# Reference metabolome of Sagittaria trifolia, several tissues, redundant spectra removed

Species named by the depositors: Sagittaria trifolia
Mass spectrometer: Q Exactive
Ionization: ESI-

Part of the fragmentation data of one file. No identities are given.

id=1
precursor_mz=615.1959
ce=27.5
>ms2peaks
78.959   0.06; 96.960   1.00

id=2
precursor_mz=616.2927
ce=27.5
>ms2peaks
96.960   1.00

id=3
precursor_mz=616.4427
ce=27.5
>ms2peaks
66.047   0.87; 111.929   0.78; 174.903   0.79; 395.209   0.93;
481.389   1.00

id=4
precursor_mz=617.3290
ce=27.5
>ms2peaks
59.014   1.00; 96.960   0.08; 103.015   0.71

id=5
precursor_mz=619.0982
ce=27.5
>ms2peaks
382.001   0.04; 396.017   0.16; 397.026   0.11; 439.035   1.00;
469.046   0.04; 559.077   0.04

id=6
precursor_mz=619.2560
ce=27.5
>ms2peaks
416.164   0.18; 459.183   1.00; 460.186   0.06; 473.198   0.16;
474.205   0.05; 518.196   0.45; 532.212   0.10; 533.220   1.00;
587.229   0.07; 619.256   0.96

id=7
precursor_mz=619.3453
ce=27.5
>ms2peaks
59.014   0.68; 78.959   0.08; 96.960   1.00; 103.015   0.44;
124.002   0.05; 215.986   0.05

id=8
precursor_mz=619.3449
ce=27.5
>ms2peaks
59.014   1.00; 78.959   0.15; 96.960   0.45; 100.961   0.06;
103.015   0.69; 327.218   0.05; 370.300   0.05

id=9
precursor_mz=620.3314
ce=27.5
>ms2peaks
59.014   1.00; 103.015   0.86

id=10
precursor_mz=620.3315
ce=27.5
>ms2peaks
59.014   1.00; 78.959   0.04; 103.015   0.89

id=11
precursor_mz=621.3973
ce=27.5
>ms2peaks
59.014   1.00; 103.015   0.70; 116.928   0.11; 152.996   0.05

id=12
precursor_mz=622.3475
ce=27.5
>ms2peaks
59.014   1.00; 102.957   0.05; 103.015   0.95

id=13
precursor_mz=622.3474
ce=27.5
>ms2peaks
59.014   1.00; 103.015   0.85

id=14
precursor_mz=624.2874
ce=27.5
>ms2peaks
61.988   1.00

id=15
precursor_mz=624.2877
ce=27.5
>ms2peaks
61.988   1.00

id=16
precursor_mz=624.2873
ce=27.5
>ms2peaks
61.988   1.00

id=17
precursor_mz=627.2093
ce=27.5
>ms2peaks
452.149   0.04; 481.150   0.09; 495.168   0.18; 508.181   0.03;
536.170   0.03; 540.168   0.04; 551.193   0.38; 552.197   0.04;
595.185   0.06; 627.210   1.00

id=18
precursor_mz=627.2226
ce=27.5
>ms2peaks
473.199   0.15; 500.184   0.06; 513.195   0.06; 528.216   0.11;
551.206   1.00; 552.211   0.06; 595.197   0.76; 596.199   0.05;
627.222   0.21

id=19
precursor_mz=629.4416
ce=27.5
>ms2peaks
171.102   0.04; 200.105   0.05; 201.114   0.04; 291.195   0.08;
309.207   1.00; 310.211   0.06

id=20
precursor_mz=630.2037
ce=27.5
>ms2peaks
61.988   1.00

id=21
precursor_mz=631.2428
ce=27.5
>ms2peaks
99.926   0.12; 116.929   1.00; 116.973   0.17; 117.019   0.05

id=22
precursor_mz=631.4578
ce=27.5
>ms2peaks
61.988   0.10; 139.113   0.04; 171.103   0.19; 275.201   0.05;
293.212   0.12; 311.223   1.00; 319.227   0.10

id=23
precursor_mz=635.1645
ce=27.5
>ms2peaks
99.926   0.09; 116.929   1.00; 116.973   0.05

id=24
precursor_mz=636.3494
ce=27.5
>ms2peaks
59.014   1.00; 141.017   0.75

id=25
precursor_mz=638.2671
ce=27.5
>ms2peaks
61.988   1.00

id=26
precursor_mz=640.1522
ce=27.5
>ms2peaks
59.014   0.24; 61.988   0.62; 269.046   0.05; 282.053   0.10;
293.046   0.58; 311.056   0.09; 323.056   0.07; 413.088   0.14;
577.156   1.00; 578.160   0.06

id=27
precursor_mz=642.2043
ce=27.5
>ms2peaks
61.988   1.00

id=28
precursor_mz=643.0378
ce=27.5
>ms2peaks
59.014   1.00; 157.036   0.06; 174.992   0.24; 176.981   0.09;
201.025   0.71; 217.003   0.98; 343.037   0.18; 359.015   0.86;
501.026   0.09

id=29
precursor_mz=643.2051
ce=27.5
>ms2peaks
61.988   0.05; 279.233   0.06; 496.137   0.04; 497.145   0.03;
508.176   0.06; 510.155   0.04; 511.161   0.10; 512.169   0.04;
571.184   0.05; 643.205   1.00

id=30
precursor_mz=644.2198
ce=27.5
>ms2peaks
61.988   1.00

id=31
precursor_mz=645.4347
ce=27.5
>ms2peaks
71.014   0.07; 165.017   0.06; 222.087   1.00; 311.223   0.11;
333.205   1.00; 334.208   0.04

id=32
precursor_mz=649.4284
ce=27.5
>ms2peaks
59.014   1.00; 103.015   0.87

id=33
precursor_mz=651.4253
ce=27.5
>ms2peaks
110.037   0.16; 111.045   0.04; 243.175   0.07; 259.207   0.06;
287.201   0.15; 303.195   0.05; 319.228   0.34; 331.191   1.00

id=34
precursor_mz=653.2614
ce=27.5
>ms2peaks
160.040   0.13; 239.082   0.12; 241.136   0.13; 251.080   0.11;
279.078   0.25; 293.093   0.11; 321.088   0.68; 353.114   1.00;
385.140   0.12; 621.235   0.55

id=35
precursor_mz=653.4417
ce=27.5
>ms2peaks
61.988   0.03; 78.959   0.04; 119.946   0.02; 191.038   0.02;
376.360   0.02; 411.773   0.02; 519.765   0.02; 542.919   0.02;
593.485   0.02; 653.441   1.00

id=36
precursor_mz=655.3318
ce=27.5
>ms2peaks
59.014   1.00; 141.017   0.69; 275.062   0.06; 535.277   0.08

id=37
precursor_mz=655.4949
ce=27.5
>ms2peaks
301.217   1.00; 302.221   0.04

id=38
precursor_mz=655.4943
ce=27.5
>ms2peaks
301.217   1.00

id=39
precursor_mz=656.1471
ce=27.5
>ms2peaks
208.007   0.22; 297.040   0.15; 298.048   0.45; 299.055   0.08;
309.040   0.13; 327.050   0.27; 357.061   0.15; 447.095   0.15;
473.109   0.17; 593.151   1.00

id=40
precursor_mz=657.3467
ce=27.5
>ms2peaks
59.014   1.00; 96.993   0.10; 141.017   0.69

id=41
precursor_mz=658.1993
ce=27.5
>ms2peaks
61.988   1.00; 595.203   0.07

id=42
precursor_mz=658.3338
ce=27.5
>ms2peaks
59.014   1.00; 141.017   0.75

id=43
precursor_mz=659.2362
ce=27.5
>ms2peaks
469.224   0.04; 479.207   0.03; 496.175   0.09; 512.174   0.16;
536.173   0.03; 551.195   0.03; 555.187   0.09; 585.193   0.03;
627.213   0.05; 659.236   1.00

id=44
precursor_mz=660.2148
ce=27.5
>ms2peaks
61.988   1.00

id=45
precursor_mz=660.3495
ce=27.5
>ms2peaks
59.014   1.00; 141.017   0.77; 279.233   0.04

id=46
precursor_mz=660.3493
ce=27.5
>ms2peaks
59.014   1.00; 141.017   0.80

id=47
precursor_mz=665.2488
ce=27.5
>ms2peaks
96.960   1.00; 561.238   0.05; 579.248   0.08

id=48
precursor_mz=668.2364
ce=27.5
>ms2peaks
61.988   1.00

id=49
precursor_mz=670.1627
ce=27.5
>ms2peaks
59.014   0.27; 61.988   0.52; 298.048   0.07; 308.032   0.19;
323.056   0.35; 341.066   0.08; 371.076   0.06; 443.098   0.14;
607.167   1.00; 608.170   0.09

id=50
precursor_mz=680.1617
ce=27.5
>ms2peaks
59.013   0.61; 61.988   1.00; 63.033   0.73; 311.879   0.74;
425.985   0.61; 647.685   0.63

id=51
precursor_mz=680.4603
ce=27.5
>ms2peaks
61.988   1.00

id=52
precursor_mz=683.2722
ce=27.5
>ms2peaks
69.098   0.09; 490.163   0.05; 504.179   0.08; 505.188   0.09;
545.183   0.05; 591.225   0.05; 592.235   0.04; 651.246   1.00;
652.252   0.21; 683.272   0.43

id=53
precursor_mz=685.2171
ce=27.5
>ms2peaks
163.040   0.18; 192.042   0.09; 192.997   0.22; 207.066   0.19;
208.020   0.35; 223.043   1.00; 241.054   0.18; 329.070   0.27;
403.107   0.22; 491.122   0.33

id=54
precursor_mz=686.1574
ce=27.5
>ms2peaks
61.988   0.42; 243.030   0.15; 255.030   0.09; 271.025   0.26;
299.020   0.25; 300.027   0.25; 314.043   0.34; 315.051   0.64;
623.162   1.00; 624.165   0.09

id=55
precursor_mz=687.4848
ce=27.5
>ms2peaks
319.228   1.00; 320.231   0.07

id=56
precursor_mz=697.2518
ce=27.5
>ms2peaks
61.988   0.20; 120.045   0.03; 330.124   0.03; 358.118   0.02;
519.166   0.07; 607.218   0.08; 665.226   0.25; 666.232   0.16;
667.244   0.04; 697.251   1.00

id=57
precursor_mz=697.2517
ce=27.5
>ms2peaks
61.988   0.07; 197.072   0.06; 225.066   0.06; 491.171   0.06;
518.159   0.07; 519.167   0.10; 605.204   0.06; 665.225   0.60;
666.230   0.18; 697.252   1.00

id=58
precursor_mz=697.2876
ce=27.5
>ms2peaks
61.988   0.11; 487.181   0.11; 488.185   0.14; 547.199   0.18;
633.236   0.49; 634.242   0.41; 635.250   0.18; 665.262   1.00;
666.266   0.14; 697.288   0.19

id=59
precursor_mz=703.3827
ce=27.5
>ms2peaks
61.988   0.43; 78.959   0.51; 79.957   0.79; 96.960   1.00;
152.996   0.33; 171.103   0.41; 335.220   0.33; 466.095   0.30;
485.208   0.30; 632.885   0.37

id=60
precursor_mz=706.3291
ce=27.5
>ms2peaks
61.988   1.00

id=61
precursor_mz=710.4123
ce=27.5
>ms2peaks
171.103   1.00; 253.091   0.06; 277.217   0.64

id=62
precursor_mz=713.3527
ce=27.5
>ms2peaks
59.014   0.49; 59.043   0.16; 61.988   1.00; 200.186   0.17;
277.040   0.18; 279.233   0.40; 397.134   0.67; 415.145   0.20;
544.835   0.20; 713.359   0.39

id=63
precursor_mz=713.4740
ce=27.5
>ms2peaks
677.497   0.02; 713.474   1.00

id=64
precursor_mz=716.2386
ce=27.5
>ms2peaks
120.013   1.00

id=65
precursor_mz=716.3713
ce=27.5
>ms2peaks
61.988   1.00

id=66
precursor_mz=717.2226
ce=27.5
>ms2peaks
120.997   1.00

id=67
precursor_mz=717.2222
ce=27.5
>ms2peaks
90.986   1.00; 147.009   0.05; 162.032   0.10; 177.019   0.05;
177.056   0.13; 192.043   0.05; 195.012   0.09; 210.036   0.14;
211.043   0.06; 225.059   0.36

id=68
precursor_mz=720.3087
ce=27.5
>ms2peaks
61.988   1.00

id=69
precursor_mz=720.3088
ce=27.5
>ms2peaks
61.988   1.00

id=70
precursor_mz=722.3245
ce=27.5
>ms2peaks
61.988   1.00

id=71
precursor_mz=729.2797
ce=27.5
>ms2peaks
79.957   0.17; 80.965   0.09; 172.991   0.05; 188.015   0.05;
273.080   1.00; 274.083   0.04

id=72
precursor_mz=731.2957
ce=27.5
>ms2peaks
79.957   0.14; 80.965   0.05; 188.014   0.05; 275.096   1.00;
276.099   0.04

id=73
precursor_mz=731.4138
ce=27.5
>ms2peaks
61.988   1.00

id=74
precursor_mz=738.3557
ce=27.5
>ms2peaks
61.988   1.00

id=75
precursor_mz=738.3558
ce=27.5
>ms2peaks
61.988   1.00

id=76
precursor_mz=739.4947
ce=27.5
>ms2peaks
91.055   0.11; 117.035   0.56; 301.217   0.75; 319.228   1.00;
320.230   0.06; 437.270   0.81; 438.271   0.04

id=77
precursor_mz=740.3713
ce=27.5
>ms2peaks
61.988   1.00

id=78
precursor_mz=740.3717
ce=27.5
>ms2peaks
61.988   1.00

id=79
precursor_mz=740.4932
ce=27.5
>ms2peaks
61.988   1.00

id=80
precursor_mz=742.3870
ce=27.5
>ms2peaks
61.988   1.00

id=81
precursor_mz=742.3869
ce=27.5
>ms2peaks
61.988   1.00

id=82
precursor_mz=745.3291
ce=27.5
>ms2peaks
59.014   0.12; 71.014   0.05; 101.024   0.05; 275.202   0.06;
317.212   0.04; 335.222   0.10; 479.265   0.17; 497.277   0.28;
539.286   1.00; 540.289   0.12

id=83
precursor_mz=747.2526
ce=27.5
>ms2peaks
59.014   1.00; 473.184   0.05; 512.134   0.10; 526.149   0.12;
614.202   0.80; 615.204   0.19; 687.231   0.04; 747.252   0.57

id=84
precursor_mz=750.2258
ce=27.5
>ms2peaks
59.014   0.08; 61.988   1.00; 617.204   0.06

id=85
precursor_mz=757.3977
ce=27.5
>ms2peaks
59.014   1.00; 103.015   0.72

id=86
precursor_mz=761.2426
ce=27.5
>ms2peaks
59.014   1.00; 103.015   0.71

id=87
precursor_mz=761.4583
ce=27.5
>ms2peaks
82.954   1.00

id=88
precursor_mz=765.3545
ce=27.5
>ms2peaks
60.993   0.18; 87.009   0.05; 88.988   1.00; 89.024   0.43

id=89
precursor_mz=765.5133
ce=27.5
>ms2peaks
84.951   0.09; 85.004   0.16; 87.009   1.00

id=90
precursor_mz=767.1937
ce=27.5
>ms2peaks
133.030   0.09; 285.040   0.12; 297.040   0.17; 298.048   0.15;
299.056   0.11; 327.051   0.49; 339.051   0.06; 357.061   0.42;
447.093   1.00; 448.096   0.07

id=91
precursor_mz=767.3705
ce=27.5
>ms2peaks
60.993   0.18; 88.988   1.00; 89.024   0.48

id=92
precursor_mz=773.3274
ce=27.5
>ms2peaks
96.960   1.00

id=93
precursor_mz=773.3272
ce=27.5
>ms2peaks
61.988   0.06; 96.960   1.00

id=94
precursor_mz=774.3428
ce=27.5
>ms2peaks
61.988   1.00; 637.309   0.09; 667.321   0.06

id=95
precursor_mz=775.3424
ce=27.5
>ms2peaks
96.960   1.00

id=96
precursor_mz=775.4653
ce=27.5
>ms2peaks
78.959   0.05; 96.960   1.00

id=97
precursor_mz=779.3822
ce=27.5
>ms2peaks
59.014   1.00; 103.015   0.76

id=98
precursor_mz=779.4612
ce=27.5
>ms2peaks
96.960   0.69; 265.148   1.00

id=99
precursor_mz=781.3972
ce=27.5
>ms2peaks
59.014   1.00; 103.015   0.78

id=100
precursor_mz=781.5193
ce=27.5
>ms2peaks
59.014   1.00; 103.015   0.91

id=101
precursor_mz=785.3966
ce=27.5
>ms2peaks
59.014   0.15; 61.988   0.11; 92.928   0.10; 96.960   0.13;
197.118   0.81; 209.118   0.17; 264.978   0.09; 289.326   0.09;
747.521   0.10; 785.395   1.00

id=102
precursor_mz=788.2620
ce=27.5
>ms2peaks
61.988   1.00

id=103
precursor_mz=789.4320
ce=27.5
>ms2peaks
79.957   0.20; 80.965   0.09; 88.970   0.06; 177.023   0.04;
221.013   1.00; 337.096   0.67

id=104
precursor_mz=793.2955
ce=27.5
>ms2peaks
99.926   0.11; 116.929   1.00; 116.973   0.06

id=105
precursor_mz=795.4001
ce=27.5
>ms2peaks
59.014   1.00; 141.017   0.55; 255.233   0.06; 337.236   0.05;
397.134   0.11; 675.356   0.04

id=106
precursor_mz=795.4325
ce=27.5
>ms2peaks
99.926   0.09; 116.929   1.00

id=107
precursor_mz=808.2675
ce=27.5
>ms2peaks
61.988   1.00

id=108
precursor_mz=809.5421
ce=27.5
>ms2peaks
185.118   0.06; 279.233   0.06; 293.212   1.00; 294.215   0.05

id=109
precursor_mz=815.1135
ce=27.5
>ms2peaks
96.960   0.32; 133.030   0.05; 299.056   0.39; 327.051   0.98;
328.053   0.05; 339.051   0.08; 357.061   0.29; 447.093   0.78;
527.050   1.00; 528.054   0.06

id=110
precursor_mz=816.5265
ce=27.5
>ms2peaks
277.217   1.00

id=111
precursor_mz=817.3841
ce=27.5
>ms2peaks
59.014   1.00; 141.017   0.52; 277.217   0.06; 359.221   0.05;
397.134   0.11

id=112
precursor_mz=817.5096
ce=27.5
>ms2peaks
277.217   0.12; 303.196   1.00; 304.200   0.06

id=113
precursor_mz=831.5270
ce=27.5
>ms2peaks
271.207   0.04; 299.202   0.07; 317.212   1.00; 318.214   0.05

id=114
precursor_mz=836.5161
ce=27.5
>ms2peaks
61.988   1.00

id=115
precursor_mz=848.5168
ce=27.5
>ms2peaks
59.014   0.05; 71.014   0.04; 235.083   0.07; 253.093   0.11;
277.217   1.00; 278.221   0.04; 291.196   0.23; 309.207   0.54

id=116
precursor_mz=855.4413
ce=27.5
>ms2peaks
78.959   0.05; 185.022   0.04; 277.217   1.00; 445.236   0.47

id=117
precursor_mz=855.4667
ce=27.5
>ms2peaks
171.103   0.11; 247.136   0.09; 277.217   1.00; 287.165   0.26;
291.197   0.08; 305.176   0.16; 767.291   0.09; 801.478   0.24;
819.483   0.10; 855.470   0.31

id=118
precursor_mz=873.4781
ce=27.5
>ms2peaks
171.102   0.08; 253.093   0.10; 281.980   0.08; 291.196   0.44;
293.213   0.10; 307.191   0.15; 309.207   1.00; 545.298   0.10;
765.768   0.07; 873.476   0.66
